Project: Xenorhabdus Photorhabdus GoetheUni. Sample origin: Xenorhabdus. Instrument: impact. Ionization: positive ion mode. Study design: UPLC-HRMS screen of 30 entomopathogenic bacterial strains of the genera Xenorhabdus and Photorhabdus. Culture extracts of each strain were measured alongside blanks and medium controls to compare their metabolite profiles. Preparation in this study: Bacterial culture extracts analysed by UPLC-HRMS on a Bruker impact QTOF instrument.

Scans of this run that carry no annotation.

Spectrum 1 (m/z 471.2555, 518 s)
dominant	144.0794, 185.1070, 471.2542
intermediate	328.1808, 329.1835
minor	145.0830, 186.1106, 330.1951, 187.1240, 133.0840

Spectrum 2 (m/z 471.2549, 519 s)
dominant	144.0797, 471.2537, 328.1807, 185.1074
intermediate	329.1839
minor	145.0830, 186.1106, 330.1900

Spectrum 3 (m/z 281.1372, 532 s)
dominant	201.0467, 135.0803, 279.0903
intermediate	107.0802, 108.0861, 229.1530, 183.8685, 129.0711, 193.9327, 121.1038

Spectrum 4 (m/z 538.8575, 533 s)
dominant	133.0845
intermediate	124.0794, 177.1113, 131.0865, 153.1004, 144.0789, 101.0578, 103.0742, 102.0654, 109.0730

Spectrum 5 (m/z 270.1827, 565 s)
dominant	270.1860, 162.0906
intermediate	124.1103, 117.9328, 122.0934, 144.0751, 252.2352, 95.0480, 95.0718, 115.0503

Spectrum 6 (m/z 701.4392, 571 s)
dominant	168.1027, 425.2398, 308.1599, 140.1057, 133.0850, 326.1698
intermediate	692.9368, 269.1499, 692.4323, 701.4419

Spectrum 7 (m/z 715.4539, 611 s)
dominant	168.1375, 196.1332, 371.1628, 336.1914
intermediate	453.2686, 354.2029, 425.2721, 337.1940, 286.1773, 467.2031

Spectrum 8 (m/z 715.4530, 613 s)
dominant	196.1331, 168.1383, 336.1914, 453.2708, 354.2025
intermediate	371.1639, 706.4512, 552.3393, 715.4563, 297.1804

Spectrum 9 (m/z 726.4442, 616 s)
dominant	453.2696, 196.1334, 354.2025, 336.1914, 168.1382, 717.4390
intermediate	726.4442, 715.4528, 715.9556, 297.1808

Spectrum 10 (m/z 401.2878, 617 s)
dominant	296.2946
intermediate	297.2975, 401.2861
minor	397.2936, 109.0996, 298.2996

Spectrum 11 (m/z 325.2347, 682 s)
dominant	325.2350
intermediate	95.0842, 303.1833, 97.0612, 247.2432, 109.0991
minor	105.0676, 268.1657, 112.0262, 184.8994

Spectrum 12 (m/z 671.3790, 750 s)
dominant	141.1122
intermediate	119.0838, 112.0848, 531.2740
minor	532.2789, 142.1151, 263.1274, 267.1213, 98.0701, 323.1847
